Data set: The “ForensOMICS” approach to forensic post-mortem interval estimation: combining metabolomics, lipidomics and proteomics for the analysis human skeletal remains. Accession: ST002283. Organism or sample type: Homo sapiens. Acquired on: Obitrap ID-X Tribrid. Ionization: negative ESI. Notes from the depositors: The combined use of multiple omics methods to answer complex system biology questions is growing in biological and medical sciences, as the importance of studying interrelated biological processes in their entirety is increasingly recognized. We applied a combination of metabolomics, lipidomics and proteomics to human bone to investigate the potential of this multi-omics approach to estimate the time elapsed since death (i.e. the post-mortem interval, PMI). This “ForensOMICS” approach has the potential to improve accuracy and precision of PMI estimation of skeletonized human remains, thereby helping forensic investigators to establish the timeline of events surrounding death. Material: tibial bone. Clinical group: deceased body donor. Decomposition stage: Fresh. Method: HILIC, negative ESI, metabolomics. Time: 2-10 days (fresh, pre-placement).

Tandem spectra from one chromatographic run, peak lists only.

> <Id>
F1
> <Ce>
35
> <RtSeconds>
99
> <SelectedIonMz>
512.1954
mz  rel_int
112.985  100.0
139.050  8.3
153.066  9.8
192.071  8.7
241.244  7.2
254.778  7.1
274.203  6.7
327.216  10.5
466.242  50.3
//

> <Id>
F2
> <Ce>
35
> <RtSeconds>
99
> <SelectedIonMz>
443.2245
mz  rel_int
68.995  37.5
112.985  100.0
145.086  3.9
172.885  2.1
222.037  2.1
241.129  2.6
308.340  1.9
345.003  2.0
365.143  3.5
397.180  2.8
397.221  10.0
//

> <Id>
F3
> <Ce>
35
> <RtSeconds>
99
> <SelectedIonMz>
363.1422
mz  rel_int
61.988  2.3
118.992  33.1
151.087  1.1
168.989  95.1
279.145  1.4
297.155  6.6
309.155  1.7
318.978  100.0
327.166  8.1
327.216  2.5
//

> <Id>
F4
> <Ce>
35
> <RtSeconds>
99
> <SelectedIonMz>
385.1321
mz  rel_int
68.995  39.8
95.030  6.3
103.954  6.4
111.020  6.8
112.985  100.0
128.035  6.0
154.071  7.4
211.133  6.2
339.166  31.0
//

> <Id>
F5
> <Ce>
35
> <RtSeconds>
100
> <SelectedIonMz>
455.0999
mz  rel_int
66.959  5.3
68.995  19.6
84.009  5.3
87.900  5.1
112.985  100.0
116.993  5.5
145.086  7.2
170.092  5.6
184.108  5.8
243.799  5.5
294.084  5.7
333.162  6.4
350.676  5.9
391.233  15.1
409.219  24.7
//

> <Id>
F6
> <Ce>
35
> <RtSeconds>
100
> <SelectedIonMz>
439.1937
mz  rel_int
68.995  30.0
96.959  31.6
107.878  7.0
112.985  100.0
293.175  11.3
393.177  9.9
//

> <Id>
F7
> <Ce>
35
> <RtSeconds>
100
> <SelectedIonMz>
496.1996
mz  rel_int
86.967  15.0
112.985  100.0
153.066  30.0
164.071  42.1
169.086  12.5
196.154  11.3
311.222  18.0
372.978  13.4
450.236  19.7
467.552  12.2
//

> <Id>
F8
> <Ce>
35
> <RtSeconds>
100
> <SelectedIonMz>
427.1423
mz  rel_int
68.995  35.0
69.079  6.8
106.877  9.6
112.985  100.0
117.109  7.7
381.190  11.6
//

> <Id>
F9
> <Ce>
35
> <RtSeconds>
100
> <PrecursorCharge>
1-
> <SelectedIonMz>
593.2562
mz  rel_int
112.985  44.7
118.946  18.9
153.066  30.6
168.989  21.5
220.107  22.8
236.095  29.9
285.024  23.7
324.837  22.5
399.800  21.8
518.242  100.0
548.244  51.3
548.282  94.2
//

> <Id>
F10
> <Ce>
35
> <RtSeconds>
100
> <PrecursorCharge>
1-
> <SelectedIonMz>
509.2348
mz  rel_int
112.985  51.1
121.052  19.1
153.066  25.8
175.097  33.4
212.899  26.0
218.985  27.8
323.809  20.9
329.232  81.2
368.975  72.7
372.743  26.5
418.969  27.9
463.230  100.0
463.263  38.1
509.234  28.7
//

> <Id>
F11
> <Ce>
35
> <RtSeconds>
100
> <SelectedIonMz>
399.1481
mz  rel_int
68.995  45.9
89.024  10.6
112.985  100.0
197.234  9.9
259.143  10.2
303.987  22.9
353.182  35.9
//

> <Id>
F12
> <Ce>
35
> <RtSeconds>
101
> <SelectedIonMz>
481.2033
mz  rel_int
68.995  24.2
73.922  21.8
86.986  21.0
99.077  26.4
107.943  22.5
112.985  79.5
125.096  37.5
143.840  21.9
151.025  55.2
169.086  28.6
201.209  24.1
225.133  27.7
251.113  21.9
257.250  22.5
295.175  25.2
415.196  41.9
435.201  33.4
435.235  100.0
445.208  35.7
//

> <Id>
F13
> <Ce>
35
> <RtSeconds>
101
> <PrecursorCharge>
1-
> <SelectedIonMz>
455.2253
mz  rel_int
68.995  23.8
72.930  10.0
86.985  9.0
100.933  19.3
112.985  100.0
115.885  10.3
125.096  13.0
127.050  15.3
145.086  32.7
146.086  8.1
158.975  20.2
212.214  8.5
311.221  13.3
391.760  10.4
392.975  56.8
406.370  8.8
411.200  34.1
411.235  59.9
421.216  10.7
//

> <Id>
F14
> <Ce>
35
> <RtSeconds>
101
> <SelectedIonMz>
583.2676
mz  rel_int
86.927  23.5
100.933  26.7
109.055  25.6
112.985  100.0
153.066  38.7
249.905  28.7
269.124  24.3
292.225  25.1
348.068  22.6
368.975  38.1
493.239  56.7
517.240  68.3
519.258  34.3
537.298  52.1
547.251  80.2
552.017  26.9
//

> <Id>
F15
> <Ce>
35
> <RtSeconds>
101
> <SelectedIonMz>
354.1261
mz  rel_int
68.995  40.5
71.013  5.2
112.985  100.0
125.097  9.3
155.082  6.1
157.972  6.2
167.107  5.8
169.086  5.9
200.069  4.5
249.983  8.4
//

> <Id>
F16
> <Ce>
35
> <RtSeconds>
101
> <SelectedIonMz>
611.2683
mz  rel_int
100.933  56.1
112.985  88.9
125.097  68.4
158.975  85.4
295.984  44.9
311.222  96.3
552.566  56.6
565.265  75.2
565.310  100.0
//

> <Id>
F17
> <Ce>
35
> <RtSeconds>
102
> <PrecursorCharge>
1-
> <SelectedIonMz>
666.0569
mz  rel_int
179.009  0.5
184.039  1.5
221.059  0.6
249.054  1.1
358.998  1.3
486.029  0.7
515.043  1.2
543.038  0.7
608.063  0.5
620.064  4.9
636.059  2.1
652.055  1.3
666.057  100.0
//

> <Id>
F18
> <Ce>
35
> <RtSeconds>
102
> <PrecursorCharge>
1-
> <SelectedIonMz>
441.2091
mz  rel_int
68.995  25.8
88.991  10.1
96.959  8.2
112.985  100.0
144.960  9.3
213.158  9.3
276.016  8.7
375.821  11.3
395.192  11.5
395.206  11.8
//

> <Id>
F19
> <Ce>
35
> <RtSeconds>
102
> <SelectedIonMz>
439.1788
mz  rel_int
68.995  45.2
87.893  21.6
96.960  50.9
112.985  100.0
177.958  23.3
178.866  23.1
263.089  26.3
393.178  68.9
//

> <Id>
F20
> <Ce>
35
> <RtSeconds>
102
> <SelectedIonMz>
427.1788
mz  rel_int
68.995  32.6
84.882  16.7
96.959  17.0
112.985  100.0
148.828  15.7
169.086  18.2
183.067  14.7
204.063  13.2
236.072  17.8
251.907  13.9
282.717  15.7
333.155  15.9
335.168  15.3
342.977  20.6
370.165  16.9
381.213  96.4
//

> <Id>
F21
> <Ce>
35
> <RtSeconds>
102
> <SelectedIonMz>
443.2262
mz  rel_int
68.995  33.3
96.878  21.0
101.060  25.8
106.924  23.5
111.849  23.2
112.985  59.2
145.087  29.3
158.975  35.9
245.264  20.8
328.951  20.8
339.843  23.2
397.224  100.0
417.978  24.3
422.390  19.3
//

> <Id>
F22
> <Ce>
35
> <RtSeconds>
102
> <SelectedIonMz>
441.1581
mz  rel_int
68.995  28.4
106.876  16.8
112.985  100.0
115.876  14.2
130.098  13.8
153.066  17.2
175.221  16.7
194.093  16.6
209.091  17.3
395.199  47.5
395.229  17.8
//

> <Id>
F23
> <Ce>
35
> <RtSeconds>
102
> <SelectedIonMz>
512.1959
mz  rel_int
112.985  48.7
227.764  25.6
250.018  21.9
311.222  27.5
434.201  55.9
466.232  100.0
//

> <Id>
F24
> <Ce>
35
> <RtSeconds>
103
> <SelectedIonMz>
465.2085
mz  rel_int
67.076  42.4
89.024  55.3
99.013  40.3
106.896  40.4
179.083  46.3
209.118  49.5
221.151  41.4
345.227  100.0
419.207  70.4
//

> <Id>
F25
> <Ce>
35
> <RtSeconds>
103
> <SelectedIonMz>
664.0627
mz  rel_int
114.899  0.8
137.180  1.0
164.908  0.8
184.040  1.4
221.059  1.1
246.272  1.0
357.003  1.2
446.129  1.1
618.070  4.5
618.324  1.3
634.064  2.6
650.058  1.4
664.063  100.0
//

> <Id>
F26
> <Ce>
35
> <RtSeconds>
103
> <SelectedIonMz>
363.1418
mz  rel_int
61.988  24.0
69.911  4.4
75.914  4.6
112.985  3.7
118.992  24.4
132.027  4.2
158.092  4.8
168.988  97.9
204.849  4.1
227.217  4.5
297.156  6.6
316.762  4.4
318.978  100.0
327.166  11.8
327.202  8.8
//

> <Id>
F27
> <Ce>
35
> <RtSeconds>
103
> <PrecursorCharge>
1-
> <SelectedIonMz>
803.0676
mz  rel_int
117.871  1.3
133.073  2.0
167.857  1.9
206.893  1.8
229.799  2.3
280.953  2.0
345.064  2.0
636.243  2.5
756.066  9.0
756.389  2.9
774.892  2.4
784.524  2.4
803.067  100.0
//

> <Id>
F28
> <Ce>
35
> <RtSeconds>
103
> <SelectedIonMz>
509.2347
mz  rel_int
95.912  11.2
109.842  11.0
112.985  14.6
118.923  10.7
168.988  15.7
186.092  10.6
227.985  11.4
368.975  43.3
419.202  15.2
463.196  16.3
463.230  35.1
463.266  100.0
//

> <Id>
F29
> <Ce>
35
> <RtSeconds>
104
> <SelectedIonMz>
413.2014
mz  rel_int
68.995  2.4
106.911  1.9
106.915  1.8
112.985  4.8
116.970  1.6
118.992  9.9
127.051  1.6
159.124  1.6
168.989  100.0
189.056  1.6
190.874  1.6
208.209  1.6
218.985  28.4
309.157  2.0
323.171  4.8
335.172  1.7
339.238  1.7
354.981  2.0
367.197  10.2
367.234  4.7
368.975  85.4
385.295  1.7
//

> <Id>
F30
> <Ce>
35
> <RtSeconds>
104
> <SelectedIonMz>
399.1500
mz  rel_int
112.985  12.4
125.035  24.3
127.050  12.2
139.050  35.9
153.066  9.9
155.082  12.7
155.119  11.4
158.975  10.9
169.098  12.2
226.155  12.2
238.228  10.1
240.134  9.6
273.117  9.5
281.160  9.9
303.988  10.1
311.172  12.0
319.009  9.9
321.155  62.9
323.171  18.8
325.223  15.1
353.181  45.9
353.218  100.0
//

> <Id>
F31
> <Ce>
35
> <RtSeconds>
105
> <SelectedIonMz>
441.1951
mz  rel_int
112.913  22.2
112.985  100.0
119.909  25.1
154.092  27.1
180.944  22.2
193.967  25.2
240.135  27.6
297.152  25.9
363.201  32.9
365.216  25.3
395.204  50.0
395.229  62.9
//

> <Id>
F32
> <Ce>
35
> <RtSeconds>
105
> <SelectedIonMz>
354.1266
mz  rel_int
61.027  31.9
68.995  36.3
83.927  25.4
112.985  100.0
118.141  30.7
261.797  32.5
278.152  26.2
336.223  37.3
340.758  27.0
//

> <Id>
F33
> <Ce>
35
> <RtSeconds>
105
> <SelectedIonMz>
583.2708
mz  rel_int
88.093  12.5
100.933  13.0
104.938  14.8
112.985  45.2
133.876  12.6
147.152  14.0
169.098  13.1
174.955  51.5
226.154  16.7
297.152  61.9
302.065  14.5
311.167  100.0
311.221  23.0
312.170  19.3
315.062  13.6
367.650  13.5
379.155  29.9
447.157  16.5
505.277  20.6
537.299  62.9
537.341  28.4
//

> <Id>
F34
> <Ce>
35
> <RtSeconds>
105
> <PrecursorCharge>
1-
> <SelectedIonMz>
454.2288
mz  rel_int
90.991  12.2
108.985  13.8
112.985  63.6
113.988  14.9
408.191  18.7
408.224  100.0
408.260  31.7
442.126  16.0
454.231  17.5
//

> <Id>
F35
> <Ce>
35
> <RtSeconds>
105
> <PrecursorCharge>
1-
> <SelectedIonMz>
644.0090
mz  rel_int
80.106  0.8
98.881  0.8
160.933  0.8
171.102  1.0
208.167  0.9
239.255  0.9
244.754  0.8
260.848  0.8
293.211  1.4
298.136  0.8
311.167  3.6
311.221  5.2
458.951  1.5
461.239  0.9
644.009  100.0
//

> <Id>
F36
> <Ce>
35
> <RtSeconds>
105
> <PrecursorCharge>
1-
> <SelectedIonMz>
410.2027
mz  rel_int
117.913  21.2
127.050  33.7
169.090  24.2
214.155  37.4
364.197  100.0
382.210  33.6
410.201  40.9
//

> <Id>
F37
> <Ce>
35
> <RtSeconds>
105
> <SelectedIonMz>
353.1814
mz  rel_int
79.106  49.2
85.029  59.0
96.960  73.1
115.039  74.0
153.066  72.1
196.144  53.2
197.117  52.1
200.771  45.8
212.140  78.0
307.176  100.0
325.222  75.4
353.181  67.0
//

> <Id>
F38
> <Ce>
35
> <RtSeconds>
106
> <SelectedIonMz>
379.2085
mz  rel_int
146.960  3.6
174.955  7.8
183.011  7.3
233.115  1.1
293.211  2.7
311.145  1.2
311.167  100.0
311.221  10.4
315.193  1.7
333.156  1.5
379.209  3.1
//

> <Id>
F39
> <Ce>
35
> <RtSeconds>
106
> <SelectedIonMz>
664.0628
mz  rel_int
87.065  1.7
112.985  4.2
184.039  2.8
196.145  1.7
265.147  3.6
296.681  1.6
297.152  1.8
311.167  3.8
349.898  1.7
353.717  1.8
357.004  2.5
390.769  2.0
464.075  1.7
618.070  4.9
634.066  2.8
639.277  1.8
660.472  2.2
664.063  100.0
//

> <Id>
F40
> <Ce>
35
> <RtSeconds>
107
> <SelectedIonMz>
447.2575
mz  rel_int
106.929  2.0
112.985  7.5
146.960  2.1
155.107  3.6
171.102  2.3
174.955  12.2
209.118  3.9
242.942  2.7
309.205  3.1
311.167  100.0
311.188  3.7
311.221  4.3
315.192  2.5
327.216  5.2
333.201  1.7
341.181  7.5
341.216  2.2
357.191  1.8
365.323  1.9
379.154  12.2
379.208  4.9
401.218  3.3
//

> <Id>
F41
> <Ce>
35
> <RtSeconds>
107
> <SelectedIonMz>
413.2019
mz  rel_int
112.985  12.6
118.992  7.7
122.867  5.7
141.103  9.5
157.916  6.9
168.988  86.1
218.985  20.7
240.171  8.3
277.183  26.3
335.171  8.7
337.187  8.3
339.238  21.1
367.197  22.8
367.233  100.0
368.975  61.8
//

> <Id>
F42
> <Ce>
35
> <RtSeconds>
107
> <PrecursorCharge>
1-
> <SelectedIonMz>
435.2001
mz  rel_int
95.925  50.2
117.993  45.0
139.077  44.0
161.009  45.8
217.122  57.6
233.073  49.4
275.164  97.8
285.734  53.2
299.147  90.5
320.772  51.2
389.219  100.0
397.164  46.9
//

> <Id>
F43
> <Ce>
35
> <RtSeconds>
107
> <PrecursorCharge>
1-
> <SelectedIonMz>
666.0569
mz  rel_int
184.039  2.3
221.059  1.0
249.054  1.1
311.166  0.5
358.999  2.3
486.029  0.7
515.043  1.3
543.038  1.1
620.064  4.8
636.059  2.1
652.054  1.3
666.057  100.0
//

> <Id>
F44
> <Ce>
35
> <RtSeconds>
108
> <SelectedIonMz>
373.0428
mz  rel_int
79.876  5.9
127.051  13.6
129.103  6.1
139.051  6.1
151.087  7.6
168.113  6.0
171.113  5.6
186.124  7.3
214.155  6.2
279.144  8.3
283.177  7.2
285.191  6.4
295.139  11.6
297.155  36.5
297.193  10.2
299.207  9.2
309.155  7.4
309.192  17.0
327.166  46.0
327.202  100.0
327.238  30.7
357.013  17.1
//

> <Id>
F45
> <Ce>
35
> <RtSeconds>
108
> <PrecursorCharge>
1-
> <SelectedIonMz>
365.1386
mz  rel_int
183.011  8.2
184.018  1.8
297.151  100.0
297.242  3.0
301.023  1.0
319.140  1.0
319.177  1.0
//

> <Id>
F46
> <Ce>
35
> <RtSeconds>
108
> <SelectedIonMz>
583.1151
mz  rel_int
112.985  9.1
174.955  10.1
180.973  1.7
183.011  1.8
242.942  4.6
297.151  4.9
311.167  100.0
311.221  1.9
312.170  4.8
315.062  1.6
315.192  1.8
325.184  1.9
335.977  1.4
379.154  29.7
394.197  1.6
405.110  1.9
491.089  1.5
524.735  1.6
537.212  1.9
537.266  2.0
537.336  3.1
563.782  1.5
//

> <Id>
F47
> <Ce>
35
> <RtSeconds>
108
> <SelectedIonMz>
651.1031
mz  rel_int
112.985  15.2
174.955  9.4
242.942  5.4
265.147  3.7
297.151  6.3
311.167  100.0
325.183  9.9
378.917  2.9
379.154  33.3
447.140  4.0
538.516  2.7
541.379  2.8
565.208  2.9
606.959  2.7
//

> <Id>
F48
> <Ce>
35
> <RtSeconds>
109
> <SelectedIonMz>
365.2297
mz  rel_int
183.011  9.2
184.018  1.3
297.151  100.0
297.242  6.7
319.225  1.0
365.229  1.2
//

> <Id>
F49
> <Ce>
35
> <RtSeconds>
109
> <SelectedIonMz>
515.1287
mz  rel_int
100.933  1.5
112.985  6.5
146.960  1.5
158.975  2.7
174.955  9.9
231.210  1.2
242.942  3.8
310.928  1.2
311.146  1.8
311.167  100.0
311.222  1.4
327.178  1.0
379.154  17.7
379.209  1.8
437.217  1.4
469.277  4.8
469.312  1.0
//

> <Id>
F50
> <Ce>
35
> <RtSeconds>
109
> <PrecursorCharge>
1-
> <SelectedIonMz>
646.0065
mz  rel_int
93.881  1.9
107.009  1.7
171.845  1.9
297.151  3.9
311.167  18.3
312.170  5.3
313.237  2.7
325.182  4.3
460.946  2.0
562.072  2.0
623.534  2.0
646.007  100.0
//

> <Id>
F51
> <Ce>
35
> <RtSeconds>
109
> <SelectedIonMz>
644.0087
mz  rel_int
87.086  1.3
97.021  1.5
293.212  1.6
311.167  34.0
311.221  2.6
312.169  2.0
325.182  3.4
332.825  1.3
455.385  1.5
458.952  1.7
459.905  1.5
565.334  2.3
644.009  100.0
//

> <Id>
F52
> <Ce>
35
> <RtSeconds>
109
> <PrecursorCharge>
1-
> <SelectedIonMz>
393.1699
mz  rel_int
183.011  6.7
325.183  100.0
//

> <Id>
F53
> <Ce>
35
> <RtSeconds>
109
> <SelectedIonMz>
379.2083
mz  rel_int
146.961  1.4
174.955  3.2
183.011  7.1
184.019  1.4
293.211  1.1
311.167  100.0
311.221  2.6
315.193  1.1
333.203  1.0
//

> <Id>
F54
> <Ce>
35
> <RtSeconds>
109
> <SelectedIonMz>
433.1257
mz  rel_int
112.985  3.7
121.029  2.1
125.950  1.7
155.081  2.4
166.964  1.6
183.010  2.3
227.047  5.3
297.151  100.0
297.241  5.4
313.236  3.3
327.166  1.9
327.201  2.4
334.749  1.9
355.196  2.8
365.139  12.5
365.229  4.1
//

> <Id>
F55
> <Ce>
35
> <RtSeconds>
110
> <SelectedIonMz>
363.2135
mz  rel_int
62.079  4.8
66.906  4.6
96.959  4.6
99.045  4.5
120.973  4.7
130.983  11.7
158.977  17.7
179.195  4.8
195.138  12.7
208.976  5.3
225.006  23.9
277.216  25.9
279.162  4.3
282.994  11.7
289.197  4.7
295.136  10.4
295.226  100.0
299.025  61.7
317.208  27.1
318.980  5.6
345.240  4.5
363.214  44.1
//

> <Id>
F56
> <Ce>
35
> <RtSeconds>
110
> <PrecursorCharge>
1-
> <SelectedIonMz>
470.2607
mz  rel_int
100.933  7.2
109.891  6.2
112.985  10.2
115.920  7.3
125.064  6.8
133.889  7.4
144.943  5.9
169.097  14.4
190.231  6.7
200.140  6.9
242.186  7.1
256.202  19.8
297.153  7.5
309.192  7.3
382.208  15.0
394.208  30.1
398.275  8.1
426.238  11.5
426.270  100.0
426.307  74.0
//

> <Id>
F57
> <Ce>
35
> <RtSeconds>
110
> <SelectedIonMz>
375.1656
mz  rel_int
76.885  24.4
85.028  23.7
102.956  100.0
107.023  22.7
112.985  47.2
124.973  26.0
181.160  22.5
199.169  93.8
297.155  36.2
299.207  49.6
307.157  48.5
329.045  71.6
359.009  46.1
361.050  32.9
//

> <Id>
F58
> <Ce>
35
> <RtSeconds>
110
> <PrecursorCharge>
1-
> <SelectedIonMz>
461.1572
mz  rel_int
100.933  1.2
112.985  1.2
183.011  1.4
325.160  2.0
325.183  100.0
355.198  2.3
393.170  11.9
//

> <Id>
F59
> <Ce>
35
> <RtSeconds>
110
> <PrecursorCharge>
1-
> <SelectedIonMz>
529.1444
mz  rel_int
84.955  1.4
100.103  1.4
100.933  4.3
104.051  1.1
112.985  4.3
115.920  2.0
158.974  4.0
172.817  1.3
183.011  1.8
260.227  1.3
297.152  1.5
311.166  2.3
325.160  1.9
325.183  100.0
325.205  2.9
372.883  1.4
393.170  23.9
451.228  2.5
483.294  5.6
483.332  1.9
//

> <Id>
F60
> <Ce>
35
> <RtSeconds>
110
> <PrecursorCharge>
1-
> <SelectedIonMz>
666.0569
mz  rel_int
184.039  2.3
221.059  0.8
249.055  1.0
311.167  0.9
325.183  1.0
326.186  0.5
358.998  2.1
486.030  0.6
515.044  1.0
543.038  0.9
620.064  5.1
636.059  1.9
652.055  1.3
666.057  100.0
//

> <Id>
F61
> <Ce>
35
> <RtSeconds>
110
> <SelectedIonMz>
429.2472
mz  rel_int
112.985  36.0
139.050  24.9
155.082  60.7
181.097  16.3
223.081  14.4
247.029  14.7
265.329  15.8
277.182  37.2
283.695  17.4
293.177  71.9
293.211  22.9
341.254  19.5
351.166  23.0
351.202  41.9
383.228  48.4
383.265  100.0
385.310  30.3
//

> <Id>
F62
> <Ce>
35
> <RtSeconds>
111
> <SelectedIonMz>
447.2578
mz  rel_int
112.985  4.6
146.960  1.8
171.102  1.1
174.955  5.7
183.011  2.4
209.117  1.9
225.006  4.4
242.942  2.6
311.167  100.0
311.221  2.0
315.192  1.1
327.216  2.1
363.214  1.1
379.154  13.4
379.209  2.2
//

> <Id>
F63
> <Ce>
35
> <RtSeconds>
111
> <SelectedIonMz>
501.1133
mz  rel_int
100.933  10.3
112.985  8.8
115.920  4.7
158.975  6.4
253.154  4.2
286.897  3.0
295.227  3.5
297.151  100.0
297.242  9.2
311.168  3.4
365.138  19.6
365.227  5.0
365.355  3.1
395.264  3.9
423.261  6.1
455.228  3.9
455.261  6.8
455.299  13.0
494.385  3.4
//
